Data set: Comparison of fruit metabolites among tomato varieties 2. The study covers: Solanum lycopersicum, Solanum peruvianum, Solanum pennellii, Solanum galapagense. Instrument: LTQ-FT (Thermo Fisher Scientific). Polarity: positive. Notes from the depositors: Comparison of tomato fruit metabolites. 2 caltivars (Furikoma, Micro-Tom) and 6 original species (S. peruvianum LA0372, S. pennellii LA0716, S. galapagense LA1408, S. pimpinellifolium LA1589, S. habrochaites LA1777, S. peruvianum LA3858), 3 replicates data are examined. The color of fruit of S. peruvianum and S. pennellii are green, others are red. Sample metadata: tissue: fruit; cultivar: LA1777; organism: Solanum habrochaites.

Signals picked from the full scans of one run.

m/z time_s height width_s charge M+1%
714.523 3054 1.1e4 48 - -
610.305 3054 8.2e3 29 - -
352.321 3057 1.4e4 6 - -
249.206 3059 1.6e4 92 - -
759.544 3059 9.4e3 12 - -
237.188 3059 8.4e3 20 - -
541.283 3060 2.9e4 74 - -
309.998 3060 2.7e4 37 - -
378.039 3062 4.9e4 48 - -
835.538 3062 1.3e4 90 - -
540.622 3064 7.5e3 31 - -
352.322 3067 2.8e4 14 - -
382.030 3067 1.8e4 49 - -
266.233 3067 1.2e4 23 - -
960.598 3067 1.0e4 19 - -
380.042 3067 7.5e3 45 - -
1103.708 3070 1.3e4 17 - -
377.046 3070 7.8e3 22 - -
766.527 3070 7.5e3 13 - -
714.493 3071 1.7e4 19 - -
540.604 3071 1.4e4 38 - -
239.212 3071 6.9e3 30 - -
758.554 3073 3.2e4 28 - -
697.484 3073 1.5e4 117 - -
808.589 3073 1.0e4 37 - -
810.437 3078 1.4e4 57 - -
756.574 3078 7.3e3 23 - -
714.492 3079 1.7e4 8 1 46
382.030 3079 1.6e4 14 - -
673.482 3079 8.7e3 16 - -
715.513 3081 4.4e4 63 - -
309.998 3081 2.6e4 9 - -
787.610 3081 1.4e4 25 - -
291.195 3081 1.1e4 6 - -
1132.743 3081 9.9e3 43 - -
1118.688 3081 8.0e3 43 - -
1254.541 3082 1.4e4 44 - -
308.001 3084 2.8e4 20 - -
266.233 3085 1.3e4 25 - -
818.415 3087 1.1e4 13 - -
716.516 3089 1.1e4 39 - -
716.570 3090 1.1e4 35 - -
143.060 3090 7.2e3 11 - -
844.537 3092 2.1e4 48 1 47
714.492 3092 1.7e4 17 - -
291.196 3093 7.3e4 13 1 18
553.263 3093 1.0e4 21 - -
759.592 3093 7.3e3 36 - -
818.917 3095 1.0e4 27 - -
309.998 3096 2.5e4 18 - -
540.939 3098 1.1e4 40 - -
415.198 3100 9.7e3 19 - -
379.040 3105 8.0e4 10 - -
730.541 3105 1.1e4 24 - -
378.040 3106 4.9e4 8 - -
906.310 3106 7.8e3 8 - -
714.492 3108 1.1e4 18 - -
469.348 3114 8.7e3 60 - -
309.998 3116 3.3e4 21 - -
609.312 3117 1.4e4 20 - -
610.274 3119 7.4e4 26 - -
1140.663 3119 5.6e4 340 - -
416.317 3119 3.7e4 12 - -
1024.594 3119 2.5e4 6 - -
433.344 3119 2.3e4 10 - -
1123.720 3119 1.5e4 18 - -
625.278 3119 1.3e4 15 - -
1070.861 3120 2.5e4 15 1 74
730.543 3120 1.9e4 15 - -
470.358 3120 1.5e4 33 - -
609.241 3120 1.4e4 28 - -
1101.663 3120 9.9e3 40 - -
756.522 3120 9.8e3 7 - -
758.555 3122 4.1e4 17 1 55
311.995 3122 1.2e4 109 - -
378.041 3123 7.6e4 6 - -
380.029 3123 4.5e4 153 - -
308.001 3123 4.2e4 9 - -
643.590 3123 1.9e4 13 - -
608.269 3123 9.7e3 20 - -
786.608 3125 4.1e4 24 1 50
309.999 3125 3.9e4 26 - -
760.592 3125 1.8e4 20 - -
808.590 3125 1.5e4 23 - -
714.494 3125 9.8e3 24 - -
1141.665 3128 2.2e4 208 - -
379.035 3128 1.9e4 32 - -
651.578 3128 1.7e4 9 - -
611.278 3128 1.3e4 21 - -
236.187 3128 1.2e4 9 - -
1102.667 3128 7.2e3 24 - -
607.267 3129 3.6e4 26 - -
382.023 3129 7.3e3 9 - -
1139.660 3131 8.0e4 519 - -
259.667 3132 1.1e4 9 - -
619.532 3134 1.6e4 39 - -
378.020 3134 9.0e3 49 - -
810.939 3134 7.9e3 52 - -
1139.697 3134 7.2e3 35 - -
961.672 3135 1.8e4 34 - -
1125.648 3135 9.1e3 15 - -
235.173 3135 6.6e3 16 - -
541.283 3137 2.2e4 20 - -
380.044 3137 7.1e3 12 - -
470.358 3138 1.5e4 42 - -
266.233 3138 1.4e4 25 - -
1139.617 3138 1.3e4 48 - -
1253.539 3140 1.6e4 42 1 68
620.534 3140 9.5e3 19 - -
246.659 3142 8.4e3 6 - -
540.604 3145 1.0e4 30 - -
758.555 3146 1.5e4 22 - -
781.585 3146 1.1e4 24 - -
540.449 3146 9.8e3 19 - -
1120.739 3146 7.9e3 21 - -
960.667 3148 2.9e4 50 - -
810.437 3148 1.0e4 32 - -
1118.686 3148 7.9e3 62 1 87
309.999 3149 2.5e4 6 - -
308.001 3153 3.3e4 27 - -
818.415 3153 1.3e4 14 - -
378.039 3154 4.8e4 19 - -
376.050 3154 9.1e3 33 - -
553.598 3156 1.2e4 8 - -
600.420 3156 1.1e4 18 - -
611.278 3156 6.6e3 14 - -
696.507 3158 1.4e4 8 - -
1254.541 3158 1.0e4 16 - -
1140.621 3158 9.2e3 34 - -
786.605 3162 1.1e4 8 - -
540.604 3162 8.5e3 26 - -
381.036 3164 2.2e4 10 - -
237.187 3166 8.8e3 13 - -
379.039 3167 8.2e4 38 - -
553.264 3167 1.3e4 35 - -
818.917 3167 1.2e4 19 - -
381.036 3169 2.4e4 29 - -
1225.797 3174 1.5e4 46 - -
442.333 3174 1.1e4 8 - -
600.420 3174 8.1e3 13 - -
1140.622 3175 8.1e3 28 - -
308.001 3177 2.4e4 13 - -
297.291 3182 2.1e4 8 - -
256.264 3182 1.2e4 16 - -
1124.724 3183 9.0e3 37 - -
617.516 3183 8.7e3 23 - -
308.001 3185 2.8e4 25 - -
259.667 3185 1.2e4 16 - -
540.605 3185 7.5e3 15 - -
584.476 3185 7.0e3 10 - -
824.558 3187 5.6e4 18 1 49
1123.643 3187 3.7e4 106 - -
309.998 3187 2.8e4 25 - -
774.612 3187 9.3e3 74 - -
377.047 3187 8.4e3 13 - -
789.519 3188 1.5e4 21 - -
845.485 3188 1.3e4 13 - -
1050.611 3188 1.2e4 8 - -
459.359 3188 1.1e4 11 - -
829.511 3190 1.1e4 15 - -
824.535 3192 9.7e3 17 - -
811.403 3192 9.3e3 92 - -
381.037 3193 2.3e4 20 - -
540.449 3193 8.7e3 26 - -
380.042 3197 7.5e3 20 - -
1101.662 3202 8.7e3 16 - -
1125.691 3203 4.4e4 192 - -
553.264 3203 1.2e4 22 - -
1124.723 3203 8.7e3 51 - -
308.001 3205 2.5e4 5 - -
1133.748 3206 7.1e3 32 - -
815.511 3210 1.1e4 20 - -
615.500 3212 3.2e4 25 - -
308.001 3212 2.7e4 13 - -
799.537 3212 1.7e4 20 - -
553.598 3212 9.0e3 23 - -
794.582 3213 6.8e4 28 1 53
1385.835 3213 1.0e4 15 - -
408.254 3213 9.7e3 17 - -
808.599 3213 7.9e3 12 - -
1132.744 3215 1.1e4 22 - -
616.504 3217 1.2e4 27 - -
237.188 3217 7.2e3 39 - -
309.998 3218 2.5e4 30 - -
777.555 3218 2.0e4 27 1 53
800.539 3218 8.5e3 17 - -
779.570 3220 8.8e3 23 - -
617.516 3222 1.1e4 35 - -
1199.695 3222 7.6e3 17 - -
488.338 3227 1.0e4 7 - -
311.995 3227 8.7e3 24 - -
235.179 3228 8.2e4 6 - -
249.206 3228 9.9e3 20 - -
796.598 3230 2.9e4 28 - -
1126.694 3230 1.1e4 130 - -
282.279 3231 3.7e4 18 - -
797.601 3235 1.4e4 29 - -
808.560 3235 1.3e4 14 - -
773.523 3235 1.0e4 6 1 67
810.939 3235 7.3e3 31 - -
1142.667 3238 9.3e3 49 - -
1140.623 3238 7.8e3 11 - -
379.044 3239 7.1e3 44 - -
377.042 3243 8.3e4 41 - -
698.523 3244 2.8e4 11 1 44
308.001 3244 2.8e4 37 - -
1125.649 3244 9.9e3 105 - -
249.206 3248 8.0e3 11 - -
540.448 3251 6.6e3 10 - -
818.917 3252 1.0e4 46 - -
964.627 3256 3.8e4 13 1 50
1103.708 3256 9.7e3 26 - -
969.579 3256 9.3e3 10 - -
612.210 3256 6.8e3 39 - -
381.036 3257 2.4e4 68 - -
810.939 3259 6.8e3 14 - -
610.214 3261 8.2e3 129 - -
540.604 3261 7.1e3 23 3 131
1124.646 3262 2.5e4 83 - -
377.046 3262 6.7e3 13 - -
1253.538 3264 1.3e4 45 - -
266.233 3264 1.1e4 98 - -
810.380 3269 7.5e3 8 - -
379.043 3272 7.7e3 24 - -
1133.747 3272 7.6e3 14 - -
611.275 3273 7.8e3 26 - -
380.043 3273 6.7e3 37 - -
818.415 3275 9.8e3 26 2 78
1254.543 3275 8.4e3 39 - -
311.995 3277 1.0e4 34 - -
770.580 3280 3.0e4 39 1 55
591.500 3282 8.7e3 32 - -
1124.723 3282 6.9e3 24 - -
714.509 3283 7.6e3 27 - -
1132.744 3285 1.1e4 66 - -
789.517 3286 1.5e4 11 - -
1125.648 3286 9.1e3 19 - -
381.036 3288 2.5e4 21 - -
806.545 3288 1.6e4 18 1 55
811.501 3291 9.4e3 11 - -
810.883 3291 7.6e3 10 - -
236.178 3291 6.7e3 19 - -
249.206 3291 6.7e3 13 - -
541.282 3293 1.4e4 11 - -
266.233 3295 1.1e4 16 - -
682.529 3296 1.2e4 6 - -
756.558 3296 1.2e4 31 - -
469.348 3296 9.6e3 29 - -
1118.687 3296 8.2e3 36 - -
1133.747 3296 7.0e3 10 - -
1124.722 3301 9.9e3 16 - -
376.046 3303 4.2e4 11 - -
235.184 3303 2.7e4 12 - -
610.263 3303 2.1e4 10 - -
380.040 3303 1.1e4 29 - -
378.021 3303 1.1e4 15 - -
376.050 3303 6.9e3 33 - -
553.264 3304 5.6e4 10 3 73
540.604 3304 5.0e4 12 3 78
380.028 3304 4.3e4 8 - -
415.199 3304 3.7e4 7 2 46
415.449 3304 2.8e4 6 - -
1115.069 3304 2.2e4 21 - -
609.241 3304 1.7e4 10 - -
415.193 3304 1.4e4 7 - -
546.281 3304 1.2e4 10 - -
208.040 3304 1.2e4 9 - -
359.747 3304 1.2e4 7 - -
553.587 3304 9.0e3 19 - -
1103.712 3306 1.6e4 17 - -
1080.894 3306 1.6e4 15 - -
611.276 3306 1.5e4 17 - -
579.272 3306 1.2e4 21 - -
539.631 3306 1.2e4 7 - -
570.315 3306 7.5e3 9 - -
810.883 3307 3.1e4 13 - -
834.414 3307 1.8e4 39 - -
558.587 3307 1.2e4 18 - -
1080.561 3308 1.9e4 16 - -
545.947 3308 1.5e4 10 - -
1114.562 3310 2.5e4 16 1 64
1361.767 3310 1.9e4 4 - -
1217.565 3313 2.3e4 18 - -
308.979 3314 7.1e3 12 - -
810.845 3316 9.6e3 13 - -
309.004 3317 7.4e4 6 - -
1218.561 3317 2.2e4 15 - -
313.993 3317 1.6e4 81 - -
1101.664 3317 1.4e4 9 - -
312.999 3319 2.1e4 47 - -
553.933 3319 1.3e4 31 - -
611.278 3319 1.2e4 21 - -
307.992 3319 9.2e3 13 - -
265.954 3320 6.5e4 16 - -
1125.691 3320 7.8e3 17 - -
376.039 3323 7.0e4 36 - -
1217.576 3323 2.0e4 12 - -
1495.788 3323 6.7e3 9 - -
810.937 3328 3.1e4 14 - -
1102.666 3328 1.0e4 62 - -
1123.641 3328 8.3e3 14 - -
415.444 3328 7.2e3 11 - -
818.397 3328 6.8e3 9 - -
236.184 3329 3.6e4 12 - -
1114.569 3329 9.4e3 12 - -
235.183 3332 2.3e4 6 - -
269.948 3332 1.7e4 27 - -
1114.557 3332 1.4e4 20 - -
558.587 3332 9.0e3 14 - -
1119.738 3337 1.0e4 20 - -
553.254 3337 1.0e4 30 3 65
1080.893 3337 8.9e3 6 - -
810.381 3338 4.6e4 20 - -
1218.577 3338 1.9e4 63 - -
811.904 3338 1.4e4 42 - -
267.951 3343 8.4e4 54 - -
570.328 3343 4.0e4 50 - -
269.949 3343 2.9e4 12 - -
553.934 3343 1.9e4 8 - -
811.440 3343 1.7e4 12 - -
359.751 3343 1.0e4 8 - -
310.006 3343 7.2e3 38 - -
830.397 3346 1.2e4 54 - -
376.042 3354 4.2e4 12 - -
1140.666 3358 9.2e3 20 - -
1080.893 3358 8.7e3 17 - -
539.625 3358 7.1e3 12 - -
1219.577 3358 6.7e3 9 - -
312.999 3360 1.5e4 15 - -
1125.694 3360 8.3e3 23 - -
309.005 3361 5.6e4 8 - -
819.921 3361 1.2e4 15 - -
547.938 3361 8.3e3 14 - -
359.746 3361 8.0e3 14 - -
539.615 3361 8.0e3 11 - -
1115.564 3363 8.3e3 9 - -
1495.776 3364 8.6e3 14 - -
380.036 3366 1.2e4 18 - -
811.455 3369 6.8e3 15 - -
1361.270 3370 1.5e4 26 - -
1123.643 3370 7.2e3 43 - -
579.271 3372 7.8e3 8 - -
540.938 3372 7.3e3 44 - -
378.037 3375 5.5e4 14 - -
1119.733 3378 9.7e3 11 - -
1140.663 3378 9.3e3 17 - -
558.588 3378 8.9e3 20 - -
811.388 3379 1.5e4 9 - -
830.398 3382 6.6e3 11 - -
1115.067 3387 1.7e4 56 - -
377.042 3387 8.4e3 44 - -
553.599 3388 4.6e4 26 - -
611.278 3388 1.7e4 33 - -
379.040 3388 1.4e4 24 - -
359.750 3388 1.3e4 11 - -
553.587 3388 1.3e4 8 - -
269.809 3388 1.1e4 15 - -
307.990 3388 8.1e3 22 - -
812.408 3388 6.8e3 17 - -
267.951 3390 7.6e4 15 - -
1361.771 3390 1.2e4 47 - -
312.000 3390 8.2e3 9 - -
539.612 3391 1.2e4 14 - -
1119.741 3391 1.1e4 22 - -
540.604 3391 1.0e4 17 - -
610.243 3391 8.7e3 12 - -
819.924 3391 7.8e3 8 - -
553.610 3396 2.1e4 15 - -
810.379 3397 3.7e4 11 - -
610.262 3402 1.2e4 8 - -
553.266 3404 4.2e4 19 - -
547.942 3404 8.5e3 16 - -
819.421 3407 2.8e4 22 - -
829.394 3407 2.8e4 47 - -
819.920 3407 7.4e3 15 - -
236.184 3408 4.0e4 19 - -
821.413 3408 7.6e3 20 - -
215.848 3408 7.5e3 11 - -
235.183 3410 2.2e4 12 - -
